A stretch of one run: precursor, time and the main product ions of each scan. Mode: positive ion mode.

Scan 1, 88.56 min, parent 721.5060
m/z | I
:-: | :-:
703.6945 | 100
623.6860 | 58
661.5858 | 57
704.7158 | 50
184.0551 | 42
663.4397 | 37
595.4656 | 34
702.7524 | 32
597.5981 | 29
705.6364 | 15
633.6150 | 12
636.4584 | 11
634.5375 | 11
533.5630 | 10
686.7214 | 10
645.4082 | 10
675.8649 | 10
255.2563 | 10
635.5310 | 10
596.5238 | 9
647.6877 | 9
678.6223 | 9
395.4349 | 9
515.6024 | 8
591.5009 | 8
685.4497 | 8
589.3326 | 8
281.3527 | 7

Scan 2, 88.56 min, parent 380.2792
m/z | I
:-: | :-:
362.1941 | 100
362.2953 | 80
109.1008 | 73
123.1172 | 56
137.1326 | 55
111.0791 | 48
152.0726 | 48
150.1334 | 45
111.8789 | 43
149.9686 | 39
106.0052 | 38

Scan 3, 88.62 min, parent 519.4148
m/z | I
:-: | :-:
501.4634 | 100
459.4512 | 44
461.3514 | 22
502.3964 | 21
445.3476 | 13
511.0295 | 13
443.4028 | 12
460.4986 | 11
431.4440 | 9
313.2830 | 8
462.3272 | 8
473.3901 | 7
419.3342 | 7
255.1953 | 6
387.2228 | 6
311.2073 | 6
281.2602 | 6
477.4893 | 6
503.2404 | 6
432.3159 | 6
253.2028 | 6
458.7874 | 5
475.2320 | 5
457.3084 | 5
371.3094 | 5
209.0744 | 5
195.1920 | 5
263.2333 | 4

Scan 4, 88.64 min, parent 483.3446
m/z | I
:-: | :-:
465.4669 | 100
466.5193 | 48
423.4119 | 41
425.2993 | 29
227.2765 | 21
475.0236 | 16
424.3879 | 14
398.4236 | 12
329.1280 | 10
399.2222 | 10
301.3417 | 10
447.4190 | 9
395.4475 | 8
441.4326 | 8
464.4696 | 8
439.4553 | 7
409.4875 | 7
369.3436 | 7
401.3684 | 6
351.2386 | 6
295.2007 | 6
228.2828 | 6
171.1635 | 5
415.2803 | 5
335.2634 | 5
474.0811 | 5
426.2721 | 5
296.3069 | 5

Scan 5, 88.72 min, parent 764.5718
m/z | I
:-: | :-:
184.0731 | 100
102.1277 | 87
185.0768 | 20
623.5024 | 20
186.0787 | 14
640.6000 | 8
382.3596 | 5
220.8996 | 5
750.4811 | 4
171.0751 | 4
694.3314 | 4
139.1774 | 4
453.2823 | 4
202.2052 | 4
96.9941 | 4

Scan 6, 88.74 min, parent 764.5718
m/z | I
:-: | :-:
623.6172 | 100
746.8029 | 61
747.7382 | 51
704.6642 | 23
184.0659 | 20
640.7953 | 18
729.7800 | 18
705.7672 | 14
679.5048 | 13
746.0640 | 13
703.6874 | 12
706.7124 | 12
729.0964 | 10
521.5244 | 9
467.5537 | 7
507.6040 | 7
465.4579 | 6
690.6897 | 6
634.6144 | 6
676.4987 | 6
638.0192 | 6
633.4783 | 5
519.6173 | 5
605.7866 | 5
443.7145 | 5
576.4289 | 5
589.5950 | 5
721.8392 | 5

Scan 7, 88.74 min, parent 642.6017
m/z | I
:-: | :-:
642.5941 | 100
95.0866 | 9
255.2321 | 7
598.3981 | 6
624.8991 | 6
97.1009 | 6
109.1008 | 6
359.2828 | 5
195.8918 | 5
155.9717 | 5
137.8826 | 5
471.2787 | 4
99.0942 | 4
180.0103 | 4

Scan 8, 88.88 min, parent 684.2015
m/z | I
:-: | :-:
359.0283 | 100
552.6070 | 80
341.0178 | 67
355.0697 | 60
221.0842 | 37
149.0448 | 37
225.0426 | 32
429.0880 | 31
285.0094 | 22
239.0946 | 20
299.0623 | 18
281.0511 | 12
132.1380 | 12
400.9846 | 11
418.9941 | 8
167.0551 | 7
475.0034 | 7
223.0644 | 6
569.4018 | 5
415.0363 | 3
267.0004 | 3

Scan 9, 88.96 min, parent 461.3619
m/z | I
:-: | :-:
289.1335 | 100
303.1065 | 79
141.0667 | 64
155.1183 | 53
307.1981 | 37
99.0837 | 37
321.3026 | 28
85.0869 | 27
443.3819 | 24
403.2188 | 13
255.2195 | 10
401.2941 | 9
444.2688 | 8
149.0401 | 7
405.2644 | 5
329.2899 | 5
300.9082 | 4
387.3029 | 3

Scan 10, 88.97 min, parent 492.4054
m/z | I
:-: | :-:
270.2422 | 100
175.1118 | 58
224.0183 | 20
167.9930 | 20
437.1895 | 17
330.0977 | 14
348.0261 | 14
291.7147 | 13
461.0974 | 13
289.1747 | 13
374.7566 | 12
310.0093 | 12
371.9711 | 12
439.0171 | 12
132.9390 | 11

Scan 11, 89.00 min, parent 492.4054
m/z | I
:-: | :-:
474.3940 | 100
447.3564 | 94
475.4243 | 77
433.3919 | 31
432.3673 | 26
434.3690 | 24
435.2356 | 16
457.3522 | 15
446.4253 | 9
484.1060 | 8
456.3687 | 8
405.2030 | 7
450.5268 | 7
448.3536 | 7
408.2137 | 6
419.3343 | 6
270.2865 | 6
476.3298 | 6
418.4464 | 5
362.3895 | 5
392.4804 | 5
379.3712 | 5
411.1299 | 4
123.1200 | 4
407.2027 | 4
264.3145 | 4
437.3429 | 4
404.3466 | 4

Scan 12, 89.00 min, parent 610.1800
m/z | I
:-: | :-:
355.0698 | 100
221.0840 | 24
299.0618 | 14
285.0097 | 13
281.0511 | 12
149.0448 | 10
283.2631 | 10
239.0946 | 10
415.0373 | 9
400.9843 | 8
418.9943 | 4
591.6642 | 4
95.0857 | 4
109.1012 | 4
353.3965 | 4
489.0537 | 3

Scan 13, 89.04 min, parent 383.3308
m/z | I
:-: | :-:
365.3107 | 100
327.1540 | 46
366.2953 | 31
323.2324 | 29
247.2402 | 29
301.2404 | 20
322.3485 | 18
328.1874 | 12
325.1356 | 12
295.2749 | 10
163.1589 | 9
324.2317 | 8
347.2332 | 7
251.2820 | 7
267.2401 | 6
339.2879 | 6
197.2436 | 6
157.1519 | 6
123.0616 | 6
341.2483 | 5
271.2896 | 5
161.0017 | 5
269.3169 | 5
340.3635 | 5
367.2690 | 5
255.2445 | 4
159.1861 | 4
137.0489 | 4

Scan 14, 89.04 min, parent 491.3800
m/z | I
:-: | :-:
417.2206 | 100
109.1016 | 93
224.9793 | 92
123.0423 | 87
489.2317 | 66
179.0258 | 63
473.3784 | 61
366.3700 | 56
197.0776 | 53
97.1012 | 49
133.1033 | 48
175.1166 | 47
211.0921 | 46
90.9526 | 46
276.0859 | 46
487.2102 | 45
221.2711 | 45
425.0696 | 44
231.1092 | 43
151.1466 | 42
106.9413 | 40
143.8407 | 39
137.0561 | 38

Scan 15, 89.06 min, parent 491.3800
m/z | I
:-: | :-:
473.4419 | 100
431.2439 | 55
474.3367 | 45
433.2997 | 32
432.2925 | 18
403.3528 | 17
435.2928 | 14
455.4211 | 12
449.4166 | 10
445.4458 | 9
483.1132 | 9
417.4219 | 8
429.4387 | 7
463.0894 | 7
456.4279 | 6
341.3079 | 5
179.0518 | 5
377.3514 | 5
301.2373 | 5
389.3673 | 5
123.0521 | 4
351.3357 | 4
333.0805 | 4
329.1556 | 4
379.3463 | 4
183.1414 | 4
327.3109 | 4
448.3158 | 4

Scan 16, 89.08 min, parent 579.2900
m/z | I
:-: | :-:
301.2446 | 100
561.5546 | 24
239.2203 | 11
562.7350 | 8
560.6777 | 8
519.4855 | 8
521.4540 | 5
571.1640 | 5
520.6261 | 4
543.5338 | 3
518.7901 | 3

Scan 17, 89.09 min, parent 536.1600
m/z | I
:-: | :-:
299.0615 | 100
281.0510 | 78
415.0365 | 63
149.0448 | 47
476.8697 | 36
417.8562 | 15
359.0281 | 13
341.0176 | 12
344.9756 | 12
223.0636 | 11
167.0551 | 11
221.0838 | 11
503.1075 | 10
320.9197 | 6
476.7596 | 5
239.0937 | 5
451.8640 | 4
477.8748 | 4
147.0655 | 3
326.9646 | 3
297.0847 | 3

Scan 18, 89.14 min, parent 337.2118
m/z | I
:-: | :-:
319.2923 | 100
277.1777 | 75
320.2412 | 26
301.3063 | 19
279.2218 | 18
309.2951 | 17
295.2922 | 13
249.2408 | 13
251.2809 | 11
179.1214 | 10
221.1309 | 9
275.3390 | 9
235.2603 | 8
238.2249 | 8
223.2298 | 7
123.1325 | 7
183.1579 | 7
291.2923 | 7
241.2784 | 6
245.2822 | 6
237.2242 | 6
263.2702 | 6
261.2016 | 6
217.2048 | 5
281.2100 | 5
273.9507 | 4
278.3470 | 4
239.2834 | 4

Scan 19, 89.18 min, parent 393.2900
m/z | I
:-: | :-:
375.4182 | 100
280.1926 | 50
148.9810 | 42
376.3016 | 41
281.1903 | 39
150.0154 | 36
113.0757 | 33
151.1174 | 32
333.2217 | 29
335.1558 | 26
279.1654 | 18
114.0525 | 15
263.2441 | 12
358.2814 | 10
262.2691 | 10
357.3647 | 9
169.1337 | 9
239.2202 | 7
349.2847 | 7
179.1805 | 7
166.9449 | 7
331.3246 | 6
305.1812 | 6
261.2267 | 6
168.0151 | 6
334.1681 | 6
253.2258 | 5
351.1989 | 5

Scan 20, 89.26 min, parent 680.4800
m/z | I
:-: | :-:
606.3760 | 100
550.3130 | 92
662.4354 | 29
662.6815 | 27
512.2654 | 23
496.2681 | 20
133.0863 | 17
95.0849 | 15
243.0185 | 15
123.1168 | 14
569.0567 | 13
393.7435 | 13
106.9077 | 12
428.6686 | 12
385.7392 | 12

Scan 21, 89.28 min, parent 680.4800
m/z | I
:-: | :-:
662.5910 | 100
663.6526 | 58
624.6009 | 22
620.6547 | 18
622.8123 | 13
645.7013 | 11
383.3928 | 8
549.4642 | 7
604.6599 | 6
593.4784 | 6
606.4788 | 6
621.9310 | 6
607.4639 | 6
608.3953 | 5
621.3273 | 5
596.2579 | 5
644.6570 | 5
523.4061 | 5
595.4081 | 5
623.6140 | 4
619.8705 | 4
603.6233 | 4
459.1766 | 4
562.5231 | 4
529.5369 | 4
577.2144 | 4
575.8578 | 3
592.4705 | 3

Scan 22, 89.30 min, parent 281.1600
m/z | I
:-: | :-:
207.0948 | 100
263.2414 | 47
206.1153 | 42
205.0806 | 25
221.1317 | 13
151.0402 | 11
150.0272 | 9
235.2526 | 8
264.1633 | 8
239.2179 | 7
149.1492 | 6
245.2600 | 6
253.2682 | 5
193.1818 | 4
139.1035 | 3
223.2178 | 3

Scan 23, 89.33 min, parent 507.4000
m/z | I
:-: | :-:
243.0174 | 100
489.4749 | 86
95.0857 | 62
97.1011 | 59
123.1166 | 52
371.1579 | 48
106.9403 | 46
149.1319 | 44
316.2964 | 42
271.0470 | 39
315.3839 | 36
332.0936 | 36
258.0796 | 35
155.0472 | 34
199.9824 | 34
152.8201 | 33
155.0403 | 32
369.9921 | 30

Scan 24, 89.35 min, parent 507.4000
m/z | I
:-: | :-:
489.4627 | 100
447.3116 | 33
490.4193 | 24
448.4242 | 22
449.3630 | 19
471.5396 | 15
433.3750 | 12
445.4955 | 11
403.3871 | 8
464.2472 | 8
499.3348 | 7
223.1867 | 7
419.4074 | 7
389.3138 | 6
463.4760 | 6
252.9640 | 5
325.3743 | 5
255.2821 | 5
466.3156 | 4
341.3339 | 4
235.1675 | 4
283.1910 | 4
441.5181 | 4
465.3969 | 4
225.0171 | 4
450.4547 | 4
377.3395 | 3
351.1075 | 3

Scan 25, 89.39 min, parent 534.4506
m/z | I
:-: | :-:
240.7994 | 100
353.2391 | 95
164.2048 | 90
215.0070 | 78
269.9047 | 72

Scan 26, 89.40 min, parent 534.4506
m/z | I
:-: | :-:
516.5042 | 100
517.4410 | 85
476.3114 | 39
474.2759 | 38
447.4596 | 38
477.3731 | 17
475.0908 | 17
253.1658 | 16
499.3289 | 13
498.4015 | 13
446.3794 | 12
387.2437 | 12
437.4030 | 12
489.5440 | 11
460.7376 | 11
490.4992 | 10
329.2811 | 10
313.3251 | 10
506.5258 | 10
404.3004 | 9
461.4671 | 9
459.4116 | 9
123.0821 | 8
256.2487 | 8
448.1373 | 7
327.3221 | 7
502.3829 | 7
255.2092 | 7

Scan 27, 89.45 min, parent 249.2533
m/z | I
:-: | :-:
132.1448 | 100
118.1562 | 27
132.7969 | 10

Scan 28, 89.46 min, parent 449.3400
m/z | I
:-: | :-:
290.2557 | 100
431.4067 | 97
291.1954 | 78
288.9635 | 48
308.2677 | 39
389.2792 | 35
309.2088 | 26
361.2713 | 25
432.3500 | 24
307.3172 | 24
391.2122 | 21
414.3651 | 18
377.1743 | 15
419.2696 | 15
413.4271 | 14
392.2481 | 12
403.7101 | 12
123.0850 | 12
371.3755 | 9
319.0796 | 9
265.2870 | 9
433.2369 | 7
306.2901 | 7
407.1964 | 7
440.4442 | 7
252.7998 | 7
372.2463 | 7
151.0431 | 6

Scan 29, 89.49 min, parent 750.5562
m/z | I
:-: | :-:
732.6627 | 100
364.3355 | 43
626.6802 | 39
733.7025 | 37
390.3630 | 33
652.6519 | 20
691.0732 | 19
387.2838 | 19
690.1302 | 14
707.6553 | 13
665.8413 | 13
714.5917 | 13
692.6691 | 12
663.6980 | 12
715.5410 | 11
676.6464 | 10
706.7422 | 8
361.3892 | 7
609.7041 | 7
385.4207 | 7
627.2885 | 6
664.7991 | 6
663.0453 | 6
636.6482 | 5
634.6294 | 5
653.6489 | 5
478.1187 | 5
583.0430 | 5

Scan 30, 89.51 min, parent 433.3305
m/z | I
:-: | :-:
98.9842 | 100
210.9496 | 18
149.0231 | 15
208.9525 | 14
154.1196 | 6

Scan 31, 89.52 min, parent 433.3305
m/z | I
:-: | :-:
275.0662 | 100
289.1617 | 90
320.9217 | 86
322.9538 | 65
141.0979 | 63
127.0790 | 51
415.3183 | 43
293.1894 | 30
416.3708 | 21
149.1198 | 16
154.1178 | 15
375.2231 | 14
307.2148 | 12
373.2317 | 11
210.9868 | 11
321.9111 | 8
319.0077 | 8
155.1855 | 8
387.2325 | 7
208.9862 | 5
287.2881 | 5
359.2946 | 4
397.3397 | 3
389.3120 | 3
324.0110 | 3

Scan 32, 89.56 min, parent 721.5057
m/z | I
:-: | :-:
184.0731 | 100
185.0765 | 13
623.4966 | 5
469.1942 | 5
95.0862 | 4
595.3373 | 4
146.9817 | 4
123.1167 | 4
109.1018 | 4

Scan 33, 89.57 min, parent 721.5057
m/z | I
:-: | :-:
703.8364 | 100
661.6066 | 47
623.5708 | 31
702.8400 | 28
595.4679 | 26
704.8184 | 25
184.2329 | 22
663.6129 | 17
597.6698 | 16
591.5707 | 15
647.2928 | 13
660.6991 | 12
662.4608 | 11
636.5309 | 10
633.4707 | 9
686.8389 | 9
596.5664 | 9
675.4635 | 8
665.7124 | 7
589.4965 | 6
685.2941 | 6
533.4607 | 6
537.5879 | 6
594.6288 | 6
397.4418 | 6
678.9086 | 6
606.7708 | 5
387.3185 | 5

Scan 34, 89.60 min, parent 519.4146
m/z | I
:-: | :-:
255.1195 | 100
109.1011 | 98
181.0841 | 80
95.0857 | 74
195.0983 | 61
387.2005 | 50
123.1179 | 48
445.2351 | 39
97.1010 | 36
501.4922 | 35
133.0995 | 34
184.9777 | 33
201.0043 | 32
111.1166 | 32
253.1436 | 31
165.1500 | 28
302.8044 | 27

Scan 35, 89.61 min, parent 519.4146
m/z | I
:-: | :-:
501.5152 | 100
461.4636 | 50
459.4091 | 35
502.4836 | 24
445.2475 | 20
431.5019 | 9
255.3078 | 8
443.3922 | 7
435.2649 | 7
457.5267 | 6
473.3791 | 5
151.1356 | 5
434.2503 | 5
313.3048 | 5
432.4762 | 5
267.3172 | 5
329.3820 | 5
511.1614 | 5
357.0537 | 5
369.4424 | 4
351.2333 | 4
463.3281 | 4
510.5410 | 4
483.5034 | 4
263.3014 | 4
391.3597 | 4
403.4761 | 4
309.3141 | 4

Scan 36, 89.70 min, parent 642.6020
m/z | I
:-: | :-:
642.5944 | 100
255.2324 | 11
525.5801 | 8
133.0854 | 8
544.1157 | 5
189.1620 | 5
108.9989 | 5
135.1747 | 5
279.1206 | 5
308.0143 | 5
444.0374 | 5
496.7712 | 5
167.0880 | 5
212.2092 | 5
210.8520 | 5
453.8847 | 5
275.8016 | 4
97.9845 | 4

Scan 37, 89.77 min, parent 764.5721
m/z | I
:-: | :-:
623.6277 | 100
746.7614 | 67
747.7506 | 43
640.8379 | 18
704.7208 | 16
705.7212 | 14
493.5097 | 14
184.1311 | 12
729.6702 | 12
720.5604 | 11
663.6454 | 11
679.8096 | 9
728.6001 | 9
748.5497 | 8
704.0930 | 8
521.6090 | 7
707.3768 | 7
505.5455 | 7
467.5406 | 6
483.3522 | 6
721.6140 | 6
485.4998 | 6
465.5337 | 6
702.9008 | 5
185.0823 | 5
734.8805 | 5
706.6460 | 5
727.3993 | 5

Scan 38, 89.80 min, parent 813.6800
m/z | I
:-: | :-:
184.0359 | 100
795.8057 | 47
754.6829 | 6
755.8452 | 6
184.9364 | 6
753.8185 | 5
796.7598 | 5
751.9460 | 5
728.6920 | 5
769.6007 | 3
777.6920 | 3

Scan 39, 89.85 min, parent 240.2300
m/z | I
:-: | :-:
180.2308 | 100
222.2627 | 57
182.0156 | 37
181.1398 | 32
223.2288 | 31
100.1184 | 29
198.2161 | 19
141.1838 | 8
195.2190 | 8
196.2071 | 8
197.2144 | 7
183.0322 | 6
194.2493 | 6
152.1880 | 4
204.2165 | 4
166.2043 | 4

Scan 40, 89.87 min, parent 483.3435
m/z | I
:-: | :-:
465.4022 | 100
466.3872 | 42
423.2753 | 38
425.4108 | 28
424.3068 | 18
227.2776 | 12
475.0193 | 12
437.5031 | 11
329.2806 | 10
396.3529 | 9
398.0746 | 8
301.3282 | 7
343.4001 | 7
381.3386 | 7
295.2175 | 6
171.1667 | 6
395.3503 | 6
427.3643 | 5
467.3277 | 5
309.2174 | 5
451.4507 | 5
399.1440 | 5
447.4900 | 5
251.2985 | 4
237.2975 | 4
448.4066 | 4
351.3175 | 4
411.4137 | 4

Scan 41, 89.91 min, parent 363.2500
m/z | I
:-: | :-:
247.1478 | 100
345.2767 | 60
99.1347 | 52
149.0185 | 28
303.1792 | 24
265.1839 | 23
307.2621 | 20
346.3226 | 18
305.2060 | 16
304.0882 | 9
319.2791 | 9
327.3140 | 6
321.2193 | 6
246.1505 | 6
320.1803 | 5
275.2428 | 5
301.2737 | 4
322.2076 | 4
300.1720 | 4

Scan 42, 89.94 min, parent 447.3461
m/z | I
:-: | :-:
289.1422 | 100
141.1111 | 68
307.2398 | 27
99.0902 | 16
149.0450 | 4

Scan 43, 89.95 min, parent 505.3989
m/z | I
:-: | :-:
487.5923 | 100
488.4592 | 45
445.4283 | 31
447.4960 | 27
497.2424 | 21
417.4527 | 20
469.4237 | 14
253.2994 | 10
431.5064 | 9
357.7101 | 9
403.4796 | 9
321.3226 | 8
421.0905 | 7
355.2264 | 7
448.4464 | 7
429.3523 | 6
281.2754 | 6
451.6824 | 6
462.3608 | 5
443.4957 | 5
329.3170 | 5
278.1139 | 5
323.7979 | 5
363.1755 | 5
109.1370 | 5
138.0004 | 5
345.4216 | 4
367.3864 | 4

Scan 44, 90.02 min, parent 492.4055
m/z | I
:-: | :-:
447.4290 | 100
474.4309 | 87
475.4091 | 78
433.3189 | 40
432.3613 | 31
434.3406 | 28
435.3074 | 15
456.4527 | 12
457.5081 | 10
411.2478 | 10
270.3025 | 10
476.3466 | 9
446.4899 | 9
431.6648 | 8
392.2491 | 8
351.9887 | 8
407.4146 | 7
325.2541 | 7
450.8218 | 6
404.3561 | 6
307.1547 | 5
381.3681 | 5
449.2297 | 5
141.1752 | 5
349.3063 | 5
386.3709 | 4
462.3652 | 4
380.3160 | 4

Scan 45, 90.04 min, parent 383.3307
m/z | I
:-: | :-:
365.3622 | 100
327.2164 | 52
247.2992 | 43
366.3820 | 37
301.2627 | 30
323.2560 | 27
325.2351 | 15
163.1512 | 14
253.2141 | 12
251.1724 | 12
295.3353 | 12
324.3055 | 9
183.1502 | 8
328.2167 | 8
341.3897 | 7
137.1805 | 6
347.2490 | 6
309.3745 | 6
211.2164 | 6
337.3666 | 6
149.1281 | 5
177.2042 | 5
157.0978 | 5
239.2809 | 5
123.1292 | 5
285.3584 | 5
109.1254 | 5
271.1707 | 4

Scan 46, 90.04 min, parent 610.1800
m/z | I
:-: | :-:
355.0697 | 100
221.0840 | 21
299.0615 | 14
285.0096 | 12
149.0447 | 10
283.2629 | 10
281.0511 | 10
239.0946 | 9
415.0363 | 9
400.9844 | 7
418.9945 | 5
591.6620 | 5
95.0856 | 4
109.1012 | 3

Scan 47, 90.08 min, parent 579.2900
m/z | I
:-: | :-:
301.1588 | 100
561.5732 | 14
560.7556 | 8
562.5933 | 8
519.4321 | 8
239.1998 | 7
267.3229 | 7
521.4274 | 6

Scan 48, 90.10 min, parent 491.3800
m/z | I
:-: | :-:
473.4581 | 100
431.3009 | 50
474.4389 | 48
433.3442 | 27
403.3293 | 15
432.3527 | 14
389.3996 | 12
455.5190 | 12
417.4125 | 11
435.3851 | 10
269.2543 | 9
447.4619 | 9
409.2291 | 8
472.7758 | 8
406.2016 | 7
379.2354 | 7
449.4460 | 7
365.7039 | 6
321.2241 | 6
483.0440 | 6
391.4197 | 6
404.1230 | 5
270.0619 | 5
227.2357 | 5
123.1028 | 5
387.4173 | 5
475.3929 | 5
445.6793 | 5

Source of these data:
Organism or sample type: Mus musculus; MERS coronavirus
MS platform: LTQ Orbitrap Velos
Run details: dose: 5x10^6 pfu; method: lipidomics LC-MS/MS positive mode, LTQ Orbitrap Velos, HSS T3; treatment: icMERS-CoV MA1 infection, 5x10^6 pfu; time: day 4; strain: C57BL/6J-hDPP4; material: lung
Study: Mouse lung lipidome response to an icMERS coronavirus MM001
